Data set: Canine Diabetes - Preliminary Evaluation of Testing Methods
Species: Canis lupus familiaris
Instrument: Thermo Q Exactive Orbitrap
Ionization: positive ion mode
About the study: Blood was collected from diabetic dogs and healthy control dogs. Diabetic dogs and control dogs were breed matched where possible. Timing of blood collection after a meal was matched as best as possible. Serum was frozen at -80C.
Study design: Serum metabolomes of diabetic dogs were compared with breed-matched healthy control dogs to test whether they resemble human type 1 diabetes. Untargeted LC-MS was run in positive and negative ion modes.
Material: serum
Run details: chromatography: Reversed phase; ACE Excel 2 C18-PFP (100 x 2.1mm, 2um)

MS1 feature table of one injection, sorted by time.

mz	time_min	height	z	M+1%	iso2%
220.036	3.33	2.7e5	1	12	-
142.095	3.34	3.4e5	-	-	-
210.083	3.34	3.2e5	-	-	-
83.060	3.34	8.5e5	-	-	-
266.033	3.34	5.6e5	-	-	-
119.049	3.34	5.2e5	1	7	-
363.154	3.34	2.5e5	-	-	-
107.049	3.34	2.5e5	-	-	-
162.007	3.34	2.3e5	-	-	-
146.117	3.37	3.0e5	1	9	-
105.003	3.47	2.7e5	-	-	-
192.159	3.48	1.9e5	-	-	-
186.112	3.50	1.0e6	1	10	-
148.097	3.51	2.1e5	-	-	-
282.119	3.56	4.1e5	1	12	-
214.107	3.69	1.2e6	1	12	-
144.065	3.76	2.4e5	-	-	-
210.073	3.77	2.4e5	1	10	-
221.092	3.77	2.2e5	1	11	-
83.022	3.87	4.0e5	-	-	-
204.134	3.88	3.3e5	-	-	-
186.112	3.94	1.8e5	1	11	-
92.522	3.96	2.1e5	-	-	-
176.074	3.98	3.4e5	1	7	-
101.060	4.01	5.2e5	1	7	-
148.096	4.01	3.3e5	-	-	-
141.052	4.02	4.5e5	1	6	-
136.953	4.09	1.0e6	-	-	-
164.948	4.09	2.2e5	-	-	-
99.044	4.17	4.7e5	-	-	-
172.096	4.17	2.6e5	-	-	-
173.078	4.20	1.3e6	1	7	-
151.096	4.22	4.7e5	1	7	-
139.982	4.28	7.7e5	-	-	-
203.139	4.30	2.3e5	-	-	-
184.985	4.31	5.0e5	-	-	-
106.992	4.33	2.6e5	-	-	-
134.987	4.33	2.8e5	-	-	-
97.028	4.33	2.3e5	-	-	-
186.981	4.34	2.1e5	-	-	-
429.220	4.35	4.2e5	1	21	-
130.965	4.35	1.0e6	-	-	-
85.028	4.35	7.5e5	-	-	-
407.238	4.35	7.2e5	1	24	4
89.035	4.35	3.0e5	-	-	-
111.039	4.36	1.9e5	-	-	-
226.104	4.37	1.3e6	1	11	-
83.060	4.37	9.4e5	1	7	-
98.984	4.37	3.4e5	-	-	-
144.992	4.43	1.9e5	-	-	-
204.203	4.44	3.5e5	1	11	-
186.051	4.45	7.2e5	-	-	-
121.065	4.47	2.1e5	1	12	-
204.042	4.48	3.0e5	-	-	-
89.034	4.48	2.2e5	-	-	-
188.067	4.48	2.3e5	-	-	-
170.055	4.49	2.7e5	-	-	-
161.969	4.55	1.9e5	-	-	-
89.035	4.59	2.1e5	-	-	-
87.044	4.61	3.1e5	-	-	-
125.002	4.61	2.7e5	-	-	-
152.997	4.63	2.5e5	-	-	-
151.061	4.66	2.5e5	-	-	-
173.043	4.66	2.5e5	1	7	-
105.003	4.69	3.0e5	-	-	-
166.986	4.70	3.0e5	-	-	-
157.974	4.83	2.1e5	-	-	-
153.066	4.86	3.8e5	1	9	-
116.966	4.90	5.9e5	-	-	-
100.076	4.91	2.8e5	-	-	-
146.081	4.92	2.2e5	-	-	-
126.998	4.93	4.5e5	-	-	-
225.073	4.99	4.2e5	-	-	-
167.070	4.99	1.8e5	1	12	-
125.060	5.00	2.0e5	-	-	-
99.003	5.04	3.8e5	-	-	-
147.047	5.05	2.1e5	1	9	-
164.074	5.06	4.6e5	-	-	-
150.027	5.15	4.3e5	-	-	-
128.045	5.15	6.3e5	-	-	-
186.051	5.22	2.0e5	-	-	-
83.022	5.23	4.3e5	-	-	-
204.061	5.23	1.8e5	1	8	-
120.981	5.25	1.4e6	-	-	-
202.045	5.25	7.0e5	-	-	-
148.976	5.28	1.4e6	-	-	-
159.029	5.32	2.9e5	-	-	-
167.544	5.32	2.3e5	2	15	-
152.070	5.59	4.2e5	-	-	-
222.079	5.59	2.7e5	-	-	-
128.019	5.61	4.9e5	-	-	-
268.103	5.63	7.8e5	-	-	-
129.044	5.72	2.8e5	-	-	-
117.536	5.73	2.3e5	-	-	-
120.039	5.74	2.4e5	-	-	-
140.068	5.74	1.0e6	-	-	-
124.076	5.75	3.7e5	1	9	-
169.047	5.75	5.1e5	1	7	-
129.055	5.76	2.7e5	1	8	-
166.097	5.76	2.5e5	-	-	-
120.024	5.77	3.8e5	-	-	-
220.100	5.78	8.1e5	1	11	4
122.019	5.78	5.5e5	-	-	-
248.149	5.78	5.4e5	1	13	-
202.143	5.80	2.6e5	1	13	-
222.079	5.81	4.6e5	1	10	5
150.014	5.82	5.8e5	-	-	-
148.018	5.83	1.8e5	-	-	-
203.052	5.83	2.0e5	-	-	-
247.128	5.84	1.0e6	1	12	-
200.128	5.88	7.8e5	1	12	-
180.989	5.88	1.8e5	-	-	-
130.008	5.88	3.4e5	-	-	-
128.641	5.88	1.9e5	-	-	-
157.170	5.89	7.1e5	1	9	-
431.387	5.90	1.1e6	1	31	35
140.143	5.90	3.0e5	1	10	-
230.139	5.90	2.8e5	1	14	-
87.044	5.91	1.9e5	-	-	-
216.123	5.92	2.0e5	1	12	-
108.531	5.93	2.4e5	-	-	-
203.022	5.93	5.4e5	1	10	-
221.033	5.93	3.4e5	1	10	-
129.546	5.93	2.9e5	-	-	-
117.536	5.93	4.6e5	-	-	-
204.061	5.93	2.5e5	1	9	-
158.557	5.94	4.2e5	2	16	-
120.039	5.94	8.0e5	-	-	-
140.552	5.94	3.8e5	-	-	-
244.049	5.94	2.8e5	-	-	-
163.034	5.94	2.5e5	-	-	-
259.164	5.96	1.8e5	-	-	-
89.507	6.03	2.6e5	-	-	-
158.092	6.05	4.5e5	1	8	-
94.045	6.05	2.3e5	-	-	-
144.040	6.05	1.9e5	-	-	-
101.528	6.06	2.1e5	-	-	-
90.055	6.06	3.7e5	-	-	-
292.073	6.06	3.4e5	-	-	-
123.055	6.06	3.0e5	1	5	-
176.972	6.06	2.0e5	-	-	-
174.087	6.07	6.3e5	-	-	-
173.080	6.07	2.4e5	-	-	-
168.102	6.07	6.0e5	1	10	-
332.248	6.08	2.7e5	2	48	-
559.150	6.08	1.3e6	1	24	5
163.026	6.08	7.1e5	2	11	-
537.168	6.08	1.2e6	1	28	6
174.534	6.08	1.0e6	2	15	-
138.043	6.08	7.5e5	1	4	-
120.091	6.08	7.5e5	-	-	-
353.039	6.08	3.6e5	-	-	-
239.175	6.08	3.0e5	1	15	-
314.145	6.08	2.2e5	1	19	-
257.045	6.08	2.0e5	-	-	-
288.061	6.08	1.9e5	-	-	-
328.124	6.09	3.8e5	1	14	-
133.049	6.09	3.3e5	-	-	-
308.574	6.09	2.5e5	2	38	-
195.047	6.09	2.3e5	2	18	-
422.101	6.09	2.0e5	2	41	-
157.083	6.09	3.1e5	-	-	-
154.021	6.09	2.7e5	-	-	-
204.053	6.09	1.9e5	-	-	-
256.097	6.09	1.9e5	-	-	-
130.050	6.10	1.1e6	1	7	-
408.148	6.10	2.6e5	1	20	-
146.150	6.10	2.1e5	-	-	-
230.138	6.13	6.8e5	1	13	-
99.014	6.13	2.1e5	-	-	-
92.522	6.15	4.5e5	-	-	-
122.547	6.15	2.0e5	-	-	-
156.138	6.17	2.9e5	-	-	-
100.029	6.17	2.9e5	-	-	-
171.112	6.17	1.2e6	1	8	-
144.102	6.17	5.1e5	1	8	-
101.071	6.17	1.8e5	-	-	-
241.154	6.18	1.0e6	1	13	-
104.030	6.18	2.5e5	-	-	-
100.510	6.18	2.3e5	-	-	-
82.537	6.18	6.3e5	-	-	-
125.107	6.18	2.2e5	-	-	-
158.003	6.18	6.3e5	-	-	-
132.003	6.18	3.0e5	-	-	-
279.100	6.18	2.5e5	1	19	-
125.059	6.18	2.3e5	-	-	-
89.507	6.19	4.8e5	-	-	-
183.062	6.19	3.1e5	-	-	-
70.012	6.19	1.2e6	-	-	-
113.964	6.20	6.0e5	-	-	-
151.035	6.20	3.0e5	-	-	-
82.022	6.20	1.8e5	-	-	-
194.089	6.21	1.8e5	-	-	-
107.049	6.21	1.1e6	1	6	-
102.128	6.21	4.1e5	-	-	-
77.038	6.21	9.3e5	1	8	-
589.170	6.21	2.3e5	-	-	-
112.018	6.21	2.3e5	-	-	-
118.065	6.21	2.0e5	-	-	-
74.023	6.21	2.0e5	-	-	-
162.998	6.22	4.7e5	-	-	-
322.054	6.22	4.1e5	-	-	-
104.062	6.22	3.9e5	-	-	-
210.051	6.22	3.8e5	-	-	-
190.085	6.22	2.9e5	-	-	-
266.010	6.22	2.0e5	-	-	-
78.046	6.22	1.8e5	-	-	-
171.102	6.22	1.1e6	-	-	-
79.054	6.22	4.4e5	-	-	-
121.077	6.22	3.2e5	-	-	-
167.143	6.22	2.3e5	-	-	-
91.053	6.22	7.7e5	-	-	-
166.314	6.22	5.1e5	-	-	-
331.164	6.22	2.1e5	-	-	-
250.038	6.23	1.1e6	-	-	-
369.110	6.23	3.2e5	-	-	-
111.541	6.23	2.7e5	-	-	-
534.189	6.23	2.5e5	-	-	-
172.956	6.23	2.2e5	-	-	-
148.075	6.23	2.6e5	-	-	-
104.057	6.23	2.2e5	-	-	-
74.023	6.23	1.9e5	-	-	-
140.068	6.23	1.3e6	-	-	-
118.123	6.23	5.0e5	-	-	-
79.054	6.23	3.6e5	-	-	-
148.018	6.23	2.0e5	-	-	-
84.960	6.23	4.0e5	-	-	-
102.128	6.26	5.5e5	-	-	-
165.860	6.26	2.0e5	-	-	-
99.014	6.26	2.6e5	-	-	-
228.159	6.27	8.4e5	-	-	-
250.140	6.27	2.1e5	-	-	-
184.103	6.27	1.8e5	-	-	-
202.143	6.28	3.8e5	1	10	-
293.074	6.30	1.8e5	-	-	-
271.092	6.30	2.3e5	1	12	-
239.138	6.31	6.8e5	1	13	-
208.100	6.31	3.0e5	1	11	-
155.070	6.33	9.0e5	1	8	-
135.536	6.33	1.9e5	-	-	-
147.044	6.34	2.8e5	-	-	-
302.097	6.34	2.6e5	1	15	-
186.050	6.34	1.9e5	-	-	-
533.159	6.34	7.4e5	1	23	7
257.099	6.34	3.7e5	-	-	-
395.153	6.34	3.6e5	1	17	-
511.178	6.34	3.0e5	1	31	-
186.956	6.34	2.9e5	-	-	-
141.053	6.35	3.7e5	-	-	-
328.138	6.35	2.9e5	1	17	-
218.138	6.35	5.2e5	1	10	-
161.092	6.36	3.1e5	1	6	-
239.175	6.36	4.5e5	1	16	-
127.075	6.37	5.6e5	1	7	-
167.067	6.37	3.8e5	1	8	-
99.014	6.38	2.5e5	-	-	-
405.197	6.39	1.8e5	1	22	-
222.079	6.40	2.3e5	-	-	-
134.094	6.40	2.4e5	-	-	-
156.138	6.40	4.4e5	1	10	-
216.123	6.41	4.2e5	1	10	-
146.117	6.44	9.7e5	1	8	-
364.098	6.44	3.3e5	1	25	-
185.626	6.44	2.2e5	2	21	-
123.080	6.45	3.2e5	-	-	-
99.014	6.46	2.6e5	-	-	-
180.102	6.47	4.4e5	1	11	-
192.065	6.47	5.7e5	1	12	-
115.039	6.47	2.4e5	-	-	-
136.076	6.47	2.0e5	-	-	-
224.125	6.48	1.3e6	1	11	-
116.107	6.48	2.2e5	-	-	-
82.537	6.49	6.3e5	-	-	-
176.972	6.50	1.8e5	-	-	-
158.056	6.50	9.5e5	1	4	-
271.089	6.51	1.8e5	-	-	-
157.083	6.52	1.1e6	-	-	-
228.120	6.53	2.6e5	1	9	-
143.039	6.53	4.2e5	-	-	-
206.138	6.53	2.0e5	1	13	-
208.100	6.56	3.9e5	1	10	6
99.014	6.57	2.8e5	-	-	-
293.112	6.59	2.8e5	1	17	-
212.128	6.59	3.1e5	1	12	-
194.117	6.60	1.4e6	-	-	-
287.073	6.61	6.2e5	1	12	-
282.118	6.61	2.9e5	-	-	-
144.102	6.61	8.9e5	1	7	-
208.133	6.61	3.8e5	1	12	-
232.154	6.61	3.5e5	1	14	-
119.049	6.61	3.4e5	-	-	-
125.107	6.61	2.9e5	1	7	16
128.054	6.61	2.2e5	-	-	-
88.039	6.61	1.9e5	-	-	-
150.049	6.62	2.5e5	2	13	-
99.080	6.62	2.2e5	-	-	-
219.711	6.63	1.2e6	2	28	-
158.081	6.63	6.7e5	1	8	-
134.045	6.63	2.6e5	-	-	-
212.149	6.64	9.3e5	1	9	-
246.206	6.65	1.9e5	1	18	-
231.170	6.65	1.9e5	1	11	-
221.091	6.65	1.9e5	1	12	-
262.164	6.66	2.3e5	1	16	-
240.121	6.67	2.0e5	-	-	-
137.046	6.68	1.8e5	-	-	-
208.133	6.69	4.4e5	1	13	-
89.507	6.69	7.0e5	-	-	-
212.206	6.70	3.5e5	1	14	-
134.054	6.71	2.4e5	-	-	-
125.049	6.71	2.0e5	-	-	-
100.112	6.71	1.4e6	1	7	-
129.091	6.71	4.4e5	-	-	-
156.138	6.71	3.9e5	1	5	-
88.039	6.72	1.3e6	1	4	-
208.163	6.72	8.5e5	1	5	-
216.122	6.72	7.0e5	1	11	-
100.033	6.72	5.5e5	-	-	-
111.541	6.72	4.2e5	-	-	-
305.085	6.72	7.6e5	1	12	-
151.061	6.72	4.5e5	1	7	-
283.103	6.72	4.0e5	1	11	-
146.081	6.73	4.6e5	1	7	-
364.098	6.74	1.8e5	1	22	-
100.076	6.74	2.6e5	-	-	-
133.544	6.74	2.5e5	-	-	-
128.070	6.74	2.2e5	-	-	-
99.014	6.76	3.0e5	-	-	-
201.069	6.76	3.6e5	-	-	-
231.083	6.76	3.5e5	1	8	-
209.101	6.76	3.2e5	-	-	-
216.159	6.76	2.7e5	1	13	-
100.029	6.78	3.5e5	-	-	-
82.022	6.78	3.4e5	-	-	-
267.097	6.78	3.3e5	1	13	-
97.514	6.78	3.3e5	-	-	-
189.123	6.79	2.5e5	1	11	-
237.086	6.79	5.8e5	1	13	-
286.103	6.81	4.0e5	1	15	-
154.061	6.81	3.3e5	-	-	-
115.075	6.81	2.8e5	-	-	-
138.091	6.81	8.9e5	1	9	-
180.159	6.81	2.6e5	1	9	-
152.128	6.81	2.3e5	-	-	-
231.170	6.82	7.4e5	1	13	-
94.045	6.82	7.1e5	-	-	-
99.014	6.82	2.7e5	-	-	-
165.113	6.84	1.8e5	-	-	-
353.196	6.84	3.0e5	1	24	-
89.507	6.85	8.3e5	-	-	-
221.092	6.85	6.0e5	1	14	-
193.096	6.85	2.2e5	-	-	-
77.999	6.85	1.8e5	-	-	-
158.961	6.85	1.2e6	-	-	-
174.112	6.85	8.9e5	1	8	-
79.018	6.86	1.1e6	-	-	-
216.159	6.86	7.6e5	1	10	-
82.022	6.86	3.8e5	-	-	-
158.092	6.86	3.5e5	-	-	-
186.018	6.86	1.8e5	-	-	-
81.044	6.86	2.5e5	1	9	-
113.035	6.86	1.8e5	-	-	-
82.052	6.87	6.2e5	-	-	-
101.528	6.87	2.2e5	-	-	-
111.541	6.87	5.6e5	-	-	-
172.306	6.87	2.4e5	-	-	-
171.832	6.87	1.9e5	-	-	-
382.170	6.87	4.6e5	-	-	-
210.562	6.87	4.5e5	-	-	-
220.117	6.87	3.6e5	-	-	-
122.096	6.87	2.8e5	-	-	-
81.044	6.87	2.1e5	-	-	-
175.034	6.87	2.0e5	-	-	-
172.308	6.87	1.9e5	-	-	-
273.059	6.88	6.1e5	1	12	-
251.077	6.88	5.4e5	1	11	-
137.046	6.88	2.5e5	-	-	-
210.112	6.89	2.2e5	-	-	-
240.159	6.89	1.1e6	1	15	-
212.128	6.89	2.6e5	1	14	-
89.507	6.90	7.9e5	-	-	-
258.169	6.90	2.1e5	1	15	-
100.510	6.90	2.0e5	-	-	-
187.144	6.90	1.2e6	1	10	-
111.044	6.90	4.5e5	1	6	-
129.055	6.91	3.7e5	-	-	-
209.126	6.91	2.0e5	-	-	-
230.138	6.92	3.9e5	1	13	-
82.537	6.93	6.0e5	-	-	-
82.022	6.93	3.6e5	-	-	-
143.106	6.94	2.7e5	-	-	-
130.065	6.94	2.2e5	-	-	-
183.099	6.94	3.3e5	1	7	-
212.206	6.95	3.1e5	2	29	-
209.092	6.95	2.7e5	1	13	-
189.102	6.96	8.3e5	1	12	-
244.154	6.96	4.1e5	1	15	-
231.133	6.96	3.0e5	1	13	-
311.123	6.96	2.0e5	1	19	-
222.112	6.97	2.0e5	1	14	-
